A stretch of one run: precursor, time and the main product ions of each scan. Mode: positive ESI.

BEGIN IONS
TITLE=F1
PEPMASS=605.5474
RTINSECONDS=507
57.0730 8
135.1202 16
223.0556 6
224.2385 8
225.2430 9
236.2371 123
237.2400 91
251.2529 17
254.2502 19
255.2496 23
264.2690 103
265.2507 15
265.2707 90
271.2124 14
279.1134 35
282.2822 18
283.2752 7
283.2937 7
335.1759 34
549.2324 7
575.6119 23
587.5677 16
587.5956 62
605.5479 999
END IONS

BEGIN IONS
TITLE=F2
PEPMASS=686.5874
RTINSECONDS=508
147.0674 10
385.3335 487
651.5930 318
651.6268 21
669.4081 32
669.5472 21
669.5648 58
669.6026 89
669.6240 21
686.5837 999
END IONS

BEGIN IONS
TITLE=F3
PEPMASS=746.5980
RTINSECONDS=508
100.1152 6
184.0723 123
219.1754 23
282.2852 67
306.2798 14
369.3534 8
430.3323 83
430.3498 36
432.3490 21
432.3597 19
605.5405 50
638.5339 10
668.5083 11
686.4464 21
686.5740 5
746.6003 999
END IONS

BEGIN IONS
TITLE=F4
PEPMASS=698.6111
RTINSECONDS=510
135.1164 17
140.1404 15
147.1159 25
149.1335 31
161.1309 43
175.1504 20
179.1785 14
189.1616 28
203.1795 20
215.1795 16
233.2248 15
243.2095 28
247.2449 14
257.2297 13
259.2444 29
273.2630 18
277.2147 33
285.2501 14
295.2238 99
369.3501 999
580.5144 17
583.5449 12
638.2836 27
645.5637 21
663.5404 32
663.5807 111
680.5970 28
698.6119 793
END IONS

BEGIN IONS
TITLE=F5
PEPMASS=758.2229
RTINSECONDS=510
147.0673 16
184.0737 9
207.0323 13
221.0841 31
266.9966 7
281.0515 140
295.1036 5
326.9642 18
341.0173 72
355.0704 53
415.0379 49
429.0869 76
503.1082 106
755.7833 6
758.2206 999
END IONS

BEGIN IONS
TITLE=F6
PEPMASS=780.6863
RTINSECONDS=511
100.1132 71
132.1405 15
146.9821 29
184.0708 46
222.0448 15
389.3041 18
474.3350 17
475.3349 42
507.3693 15
507.4023 19
575.5037 46
591.5487 14
597.4792 189
676.6224 20
721.4767 274
733.5923 18
744.4415 15
745.6102 94
745.6342 104
762.6567 21
763.6490 26
778.0761 17
780.6791 999
END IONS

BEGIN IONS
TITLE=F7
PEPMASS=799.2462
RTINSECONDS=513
59.0640 79
184.0731 62
462.3734 30
670.6061 36
760.5792 39
799.2492 999
END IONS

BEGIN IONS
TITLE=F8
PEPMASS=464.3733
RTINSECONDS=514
74.0942 157
74.1012 468
83.0860 43
88.1156 44
207.0305 136
343.0175 438
431.0947 196
447.1177 999
END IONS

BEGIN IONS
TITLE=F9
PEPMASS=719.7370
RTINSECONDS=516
88.1135 328
184.0818 103
221.1144 32
266.2812 18
266.2894 53
283.2831 14
335.2215 10
340.2951 10
351.2085 20
589.4674 66
600.5938 40
614.6186 107
618.6209 312
620.6266 108
632.6400 328
659.5848 14
659.6176 83
719.7308 999
END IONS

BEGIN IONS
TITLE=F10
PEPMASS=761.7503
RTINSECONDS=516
184.0735 263
185.0767 39
264.2694 83
266.2832 12
278.2874 74
282.2810 17
296.2928 10
308.2946 15
310.3113 17
337.2759 22
626.6208 81
644.6344 999
662.6442 298
744.5588 33
761.7488 257
END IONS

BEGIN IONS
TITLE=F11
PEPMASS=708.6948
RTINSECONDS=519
59.0637 91
73.0750 16
88.1121 35
279.2985 26
368.3517 26
369.3411 18
386.3503 34
387.3548 73
495.2482 24
495.2694 42
551.3319 23
579.5211 22
593.5430 72
593.5904 37
607.3975 97
631.5455 28
645.6376 168
663.4513 179
663.6552 24
667.2466 44
673.5682 21
673.5939 28
690.6291 16
691.4496 36
691.4851 57
691.5397 16
691.5861 35
708.6926 999
END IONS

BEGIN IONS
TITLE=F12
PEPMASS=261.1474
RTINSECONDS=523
54.9914 25
73.0304 13
98.9768 999
99.9773 385
140.0015 292
141.0070 151
141.0226 54
158.9968 167
159.0331 161
159.9638 129
159.9989 187
160.0365 32
160.0443 58
201.0117 22
201.0326 159
201.0592 202
202.0657 65
219.0893 91
220.0546 136
243.0065 199
END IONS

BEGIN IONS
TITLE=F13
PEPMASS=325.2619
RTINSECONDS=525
84.0825 207
88.0773 95
88.1141 999
154.1260 126
180.1756 181
198.1261 95
208.1708 374
212.1420 49
221.0318 50
223.1045 168
224.1113 253
224.1402 202
238.1585 478
242.1844 368
264.9852 275
266.1570 276
325.2593 122
END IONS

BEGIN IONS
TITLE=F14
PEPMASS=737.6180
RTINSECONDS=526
59.0638 32
88.1137 159
179.0027 49
264.2685 37
264.2801 12
266.2858 32
278.2844 64
284.2925 65
302.3098 32
354.3769 30
419.3338 27
431.2822 40
432.2964 62
579.5389 208
602.6214 21
614.6089 19
614.6355 25
620.6348 533
632.6335 343
638.6463 999
650.6410 153
677.5143 36
684.5433 13
684.5682 43
702.5719 238
720.5352 23
720.5976 49
737.6188 747
END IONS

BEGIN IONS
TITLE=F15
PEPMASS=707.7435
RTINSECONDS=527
59.0644 44
88.1134 137
100.1120 23
184.0746 61
266.2808 18
268.2930 35
268.3044 23
286.3058 61
338.2818 13
340.3568 33
369.3643 21
378.2615 14
590.6296 180
608.6348 999
620.5992 27
620.6205 27
620.6406 167
630.5347 45
644.6474 92
672.5854 47
690.5759 85
707.7413 644
END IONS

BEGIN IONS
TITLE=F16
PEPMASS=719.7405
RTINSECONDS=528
100.1104 21
184.0727 16
254.2798 11
265.2701 13
266.2840 99
284.2900 14
354.3607 19
354.3833 11
449.3625 17
602.6094 66
602.6298 69
620.4481 15
620.6312 999
620.6795 10
651.6435 26
660.6175 33
661.5920 16
661.6473 52
684.6358 11
719.7419 354
END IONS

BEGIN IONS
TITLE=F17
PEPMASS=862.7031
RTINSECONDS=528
100.1108 12
102.1292 10
184.0771 18
502.4029 21
532.2402 14
547.4858 15
549.4872 75
672.6176 13
673.6583 27
715.4593 28
743.6052 34
758.5939 34
780.5546 104
785.5709 17
785.6757 9
802.4234 26
802.4685 26
802.5289 71
804.5453 134
819.6265 27
826.5386 27
827.7048 37
827.7604 54
862.6993 999
END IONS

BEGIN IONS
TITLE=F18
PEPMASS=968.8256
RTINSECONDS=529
100.1126 29
184.0719 12
282.2813 60
310.3095 30
561.5075 6
561.5295 10
589.5481 14
589.5670 14
595.4686 8
656.6666 6
672.6359 22
851.7108 7
851.7346 6
869.6710 10
880.7048 19
881.6724 37
881.7278 151
908.5938 12
908.6810 7
933.7278 7
951.7924 5
968.8235 999
END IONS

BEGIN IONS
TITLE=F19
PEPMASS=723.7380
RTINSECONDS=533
74.0971 154
88.1137 17
252.2707 17
264.2665 121
282.2763 27
369.3487 20
370.3505 10
580.5355 8
582.5374 27
602.6202 10
607.3867 8
608.5826 28
614.6251 35
614.6486 9
632.6293 623
636.6489 14
650.6469 188
650.7035 6
663.4501 49
664.4549 19
723.7323 999
END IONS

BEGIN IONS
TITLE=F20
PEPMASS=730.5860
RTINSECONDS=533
80.9499 12
100.1113 10
184.0706 66
665.4163 65
672.6263 884
712.4404 46
730.5886 999
END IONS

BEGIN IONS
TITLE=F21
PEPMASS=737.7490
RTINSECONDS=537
59.0632 89
74.0987 61
88.1137 121
102.1302 19
179.0011 70
180.0012 45
264.2675 53
278.2840 43
347.2677 16
431.2808 62
432.2840 113
434.2657 16
579.5351 256
614.6310 31
632.6357 217
638.6324 23
638.6567 23
646.6502 283
647.4548 21
650.6447 140
664.6545 69
677.5129 20
684.5713 80
702.5800 510
720.5234 33
720.5641 22
720.5911 62
737.7496 999
END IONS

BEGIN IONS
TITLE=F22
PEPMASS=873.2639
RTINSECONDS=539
59.0631 90
125.0019 10
184.0750 99
575.4659 5
575.5026 72
599.5056 26
686.6423 11
686.7404 6
786.5864 114
786.6092 39
813.0532 6
813.6066 12
815.7317 18
855.7287 94
873.2668 999
END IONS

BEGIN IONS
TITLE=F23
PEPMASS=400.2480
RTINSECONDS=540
74.0995 105
88.0763 366
88.1141 999
271.1536 33
339.9787 149
340.0346 37
358.0670 38
383.2252 40
400.2526 616
END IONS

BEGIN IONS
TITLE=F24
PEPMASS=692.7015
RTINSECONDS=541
59.0605 89
147.1203 143
177.1239 87
178.1350 123
233.1913 266
234.1975 120
291.1178 144
293.2990 90
347.1744 501
347.2038 98
348.1770 602
369.3679 101
403.2309 198
403.2556 40
404.2416 669
459.2939 109
459.3091 141
460.3077 487
460.3242 197
460.3959 28
577.5090 63
593.5674 64
593.5967 32
657.5977 252
674.6708 187
674.6832 68
686.6404 309
692.7054 999
END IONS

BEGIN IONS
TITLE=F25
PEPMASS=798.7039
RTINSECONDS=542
149.0258 265
184.0728 999
279.1589 171
391.2855 900
446.3691 150
517.3315 150
527.2111 196
587.5018 115
597.4785 154
599.5122 58
699.5853 261
699.6216 223
716.5557 84
738.4100 150
738.4479 193
738.5739 86
738.5956 168
738.6191 64
739.4796 136
747.4886 173
747.5256 101
749.4932 180
765.5148 284
780.5557 242
780.6194 132
780.7174 213
781.6528 66
796.0963 89
END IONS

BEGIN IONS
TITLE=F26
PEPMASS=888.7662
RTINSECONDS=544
259.2056 37
571.4764 51
573.4916 26
575.5050 57
577.5205 96
589.4793 11
590.4692 21
591.4934 38
597.4896 105
599.5041 12
600.5109 18
601.5031 23
601.5256 12
602.5176 12
603.5323 22
615.5100 18
784.6027 10
787.5958 22
835.7080 33
853.7234 999
871.7206 24
888.7581 633
END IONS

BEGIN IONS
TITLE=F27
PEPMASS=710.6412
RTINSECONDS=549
88.1125 8
100.1120 11
229.1848 8
313.2747 12
367.3382 20
369.3506 179
370.3605 18
371.3618 14
372.3605 14
385.3488 8
411.3453 131
437.3658 137
439.3653 16
465.3918 71
493.4262 39
495.4427 15
521.4576 24
523.4739 16
549.4786 40
577.5161 100
669.2332 12
675.5845 16
675.6250 18
692.6153 15
692.6422 36
692.6943 30
708.3701 11
710.6359 999
END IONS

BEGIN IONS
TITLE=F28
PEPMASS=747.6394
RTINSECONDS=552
59.0636 147
88.0774 786
88.1118 644
89.0792 355
89.1189 160
184.0729 430
184.0866 86
327.2849 192
467.2593 138
640.6238 242
640.6643 215
641.6042 215
648.6844 217
679.6125 166
681.6121 999
687.6240 362
687.6494 111
711.5415 340
END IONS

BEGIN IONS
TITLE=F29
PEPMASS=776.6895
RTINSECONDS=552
88.1105 62
100.1104 66
132.1386 83
133.0897 28
184.0739 106
360.3499 114
369.3512 133
432.3568 75
436.2806 75
609.2639 59
640.6300 999
640.6589 61
675.6777 214
716.4976 48
716.5383 96
716.5735 225
740.5611 33
END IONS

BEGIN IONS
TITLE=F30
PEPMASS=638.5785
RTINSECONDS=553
223.0509 38
279.1056 100
339.2885 63
453.1197 137
509.1866 174
565.2501 61
603.5392 147
620.6421 64
621.3115 999
END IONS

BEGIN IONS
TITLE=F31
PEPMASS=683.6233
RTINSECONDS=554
109.0986 7
111.1172 6
135.1177 5
147.1181 9
161.1297 14
175.1473 9
179.1787 6
189.1663 5
203.1763 12
217.1899 6
243.2149 15
259.2511 11
260.2449 6
279.2305 14
287.2813 6
367.3429 98
368.3431 111
369.1776 13
369.3520 268
369.3891 5
370.3564 411
384.3417 7
399.3329 7
579.5352 6
623.3190 9
648.5765 185
665.5975 11
683.6265 999
END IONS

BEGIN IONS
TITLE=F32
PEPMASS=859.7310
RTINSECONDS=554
184.0728 151
184.0942 7
185.0768 14
478.3167 5
603.2671 7
680.6114 15
755.5393 9
755.5594 7
758.5634 38
758.6047 13
760.5786 18
763.5074 9
764.4843 39
764.5250 23
764.5521 7
772.5911 11
776.5414 40
776.5697 7
794.5454 57
794.5825 11
799.5189 13
799.5893 38
799.6174 16
799.6404 8
816.5673 7
824.6137 38
859.7357 999
END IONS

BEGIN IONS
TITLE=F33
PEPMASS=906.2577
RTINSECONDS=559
147.0662 6
207.0311 17
221.0842 32
267.0028 10
281.0517 41
295.1071 13
341.0178 49
355.0691 132
400.9908 7
415.0356 12
429.0888 193
503.1121 19
577.1299 8
651.1437 6
889.2390 10
906.2609 999
END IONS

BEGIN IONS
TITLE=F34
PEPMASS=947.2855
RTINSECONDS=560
59.0637 44
100.1143 6
102.1284 5
664.5146 7
690.5272 21
859.7347 12
863.7256 7
883.7723 17
885.1327 5
928.8785 5
943.6830 5
947.2842 999
END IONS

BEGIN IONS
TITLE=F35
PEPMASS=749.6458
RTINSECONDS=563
59.0627 59
100.1193 19
184.0695 91
282.3075 65
300.3191 22
632.6375 210
632.6736 113
650.6765 763
680.6385 33
714.6328 51
749.6433 999
END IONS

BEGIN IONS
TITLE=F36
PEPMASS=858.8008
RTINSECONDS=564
88.1145 26
184.0745 56
277.2179 10
545.4540 17
547.4706 999
549.4901 257
561.4606 23
573.4720 10
573.4955 22
575.5017 92
601.5153 24
613.4553 12
613.4843 25
763.4771 14
763.5027 34
775.5461 21
782.7491 11
793.5433 35
823.5946 14
841.6932 195
END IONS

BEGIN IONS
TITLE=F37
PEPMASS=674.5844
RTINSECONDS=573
83.0872 43
100.1129 390
184.0761 43
545.3378 148
639.6027 121
639.6562 241
674.5900 999
END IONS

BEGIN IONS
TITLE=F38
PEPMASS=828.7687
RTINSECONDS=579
184.0733 22
262.2545 33
264.2684 164
308.2990 11
507.4409 37
528.5129 40
529.4251 21
530.5309 159
531.4398 47
533.4570 21
535.4741 20
543.4280 10
546.5281 14
548.5408 24
557.4522 22
561.4862 31
569.4603 21
571.4734 24
573.4876 93
587.5013 24
599.5042 56
601.5184 97
810.7718 999
811.6822 62
828.7779 352
END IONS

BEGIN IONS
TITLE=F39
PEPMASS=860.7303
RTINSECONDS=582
88.1140 12
100.1134 8
184.0743 7
239.2365 6
313.2736 8
549.4870 135
551.5027 496
569.4543 6
573.4872 11
575.4941 5
575.5131 6
577.5228 17
587.4683 35
589.4866 8
759.5757 8
765.5056 8
825.6964 7
843.7081 99
860.7232 999
END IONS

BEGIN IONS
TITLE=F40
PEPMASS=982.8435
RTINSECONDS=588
88.0766 22
88.1133 77
100.1110 16
505.1034 18
597.4950 17
847.6867 10
874.6877 15
897.6686 19
897.6998 54
897.7529 25
899.7062 40
900.7041 999
924.7051 51
924.7318 16
965.6976 29
965.7379 70
979.6885 17
END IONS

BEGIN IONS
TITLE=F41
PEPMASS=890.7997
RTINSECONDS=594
88.1128 13
277.2169 11
575.5052 13
576.5068 31
577.5176 339
578.5211 999
579.5237 984
590.4845 17
591.4896 22
603.5261 11
616.4979 34
617.5026 43
855.7314 18
872.7297 12
873.7446 360
END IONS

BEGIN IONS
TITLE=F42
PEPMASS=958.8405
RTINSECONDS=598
88.1124 21
578.5256 16
611.5214 19
637.5315 21
659.5392 11
699.5144 27
875.6986 24
875.7252 27
876.7155 999
900.6781 13
900.7138 33
END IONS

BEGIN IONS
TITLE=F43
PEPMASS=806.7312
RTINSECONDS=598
184.0750 29
299.2537 12
313.2784 9
339.2878 12
505.4285 9
507.4416 66
509.4560 229
519.4438 36
521.4536 50
522.5113 15
522.5305 10
523.4726 12
533.4548 110
535.4727 73
537.4908 36
547.4723 173
549.4907 101
550.5522 10
561.4911 109
563.5040 48
568.5562 10
575.5015 38
577.5202 73
589.5159 25
591.5281 19
771.6689 12
788.7837 15
806.7233 999
END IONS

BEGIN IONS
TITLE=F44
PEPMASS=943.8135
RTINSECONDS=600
88.0765 20
88.1135 65
89.0808 5
89.1178 13
576.4950 11
599.5317 15
601.5161 23
602.5438 7
604.5446 7
630.5648 7
642.5259 7
662.4317 9
663.4113 7
663.4251 14
663.4408 16
663.4697 9
669.4503 9
875.7148 54
877.7108 36
885.7401 24
901.7317 11
943.8262 999
END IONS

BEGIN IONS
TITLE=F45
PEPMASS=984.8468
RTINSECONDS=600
88.1154 35
132.1431 11
601.5049 12
901.7277 34
902.7314 999
926.7173 80
926.7469 23
952.7908 15
984.8473 704
END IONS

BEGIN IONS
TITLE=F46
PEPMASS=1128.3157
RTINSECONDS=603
147.0632 6
207.0320 8
221.0843 33
281.0506 45
295.1040 16
341.0201 24
355.0708 108
369.1194 11
415.0379 16
429.0885 127
503.1071 32
577.1237 13
1111.2860 39
1128.3156 999
END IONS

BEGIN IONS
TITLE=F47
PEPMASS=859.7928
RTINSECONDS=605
261.2212 67
337.2754 59
339.2888 88
340.2919 49
559.4717 277
560.4756 513
561.4863 532
562.4902 999
563.5031 385
564.5062 702
572.4745 57
573.4884 95
574.4924 216
575.5034 54
576.5066 99
578.5216 45
585.4903 135
586.4919 275
587.4985 44
588.5022 102
599.5035 296
600.5065 769
601.5168 377
602.5211 941
604.5380 74
824.7228 109
841.8184 90
842.7306 627
END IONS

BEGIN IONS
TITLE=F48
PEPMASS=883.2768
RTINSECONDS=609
263.2479 75
543.4680 54
561.4954 41
573.4856 359
573.5114 14
575.5042 806
577.5164 202
577.8163 70
578.8118 301
579.8201 455
580.8292 238
580.8538 63
581.8245 133
582.1816 42
599.5007 740
601.5121 441
609.8489 14
610.8688 172
611.8879 43
612.8868 29
613.8988 14
837.7361 235
855.7364 348
855.7734 102
872.7684 231
883.2798 999
END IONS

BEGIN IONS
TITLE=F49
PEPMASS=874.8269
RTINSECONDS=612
245.2249 18
261.2214 43
262.2247 40
263.2362 47
264.2406 31
265.2483 19
313.2747 31
314.2773 29
338.2772 17
339.2886 28
340.2919 23
573.4864 119
574.4911 348
575.4982 643
576.5057 914
577.5098 999
578.5223 384
579.5253 400
599.5035 233
600.5065 793
601.5100 928
602.5229 144
603.5258 176
605.5419 17
839.7403 120
856.7452 25
857.7499 835
871.9833 27
END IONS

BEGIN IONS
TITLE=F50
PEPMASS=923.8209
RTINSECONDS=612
295.2426 31
311.2370 38
312.2424 29
313.2619 111
314.2573 55
337.2745 35
339.2884 35
575.5031 648
576.5067 999
577.5169 576
578.5215 699
601.5165 123
602.5223 222
603.5319 69
604.5389 124
621.4838 28
622.4905 51
623.5016 103
624.5060 255
625.5162 133
626.5216 250
628.5375 50
649.5179 165
650.5212 510
652.5344 26
888.7517 47
906.7621 497
920.8300 31
END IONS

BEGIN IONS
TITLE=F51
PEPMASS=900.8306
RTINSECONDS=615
261.2214 36
263.2348 34
339.2896 50
340.2942 47
550.4910 43
551.4946 37
575.5024 100
576.5052 218
577.5100 235
578.5211 77
579.5255 69
598.4880 106
599.5012 319
600.5065 685
601.5120 994
602.5223 749
603.5264 963
604.5368 432
605.5413 463
625.5186 61
626.5218 226
627.5253 305
628.5390 33
629.5410 38
865.7534 135
882.7619 31
883.7645 999
897.9062 34
END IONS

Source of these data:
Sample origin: Homo sapiens
Study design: Plasma untargeted metabolomics and lipidomics of scleroderma patients at low or high risk of pulmonary arterial hypertension (PAH) compared with healthy controls. High-risk patients underwent catheterization and were classed as normal, borderline or PAH. Blood was drawn at rest and at peak exercise.
Sample: clinical group: scleroderma, high risk, normal pulmonary pressures; method: reversed-phase LC-MS, positive mode, QTOF; material: plasma; treatment: rest
Title: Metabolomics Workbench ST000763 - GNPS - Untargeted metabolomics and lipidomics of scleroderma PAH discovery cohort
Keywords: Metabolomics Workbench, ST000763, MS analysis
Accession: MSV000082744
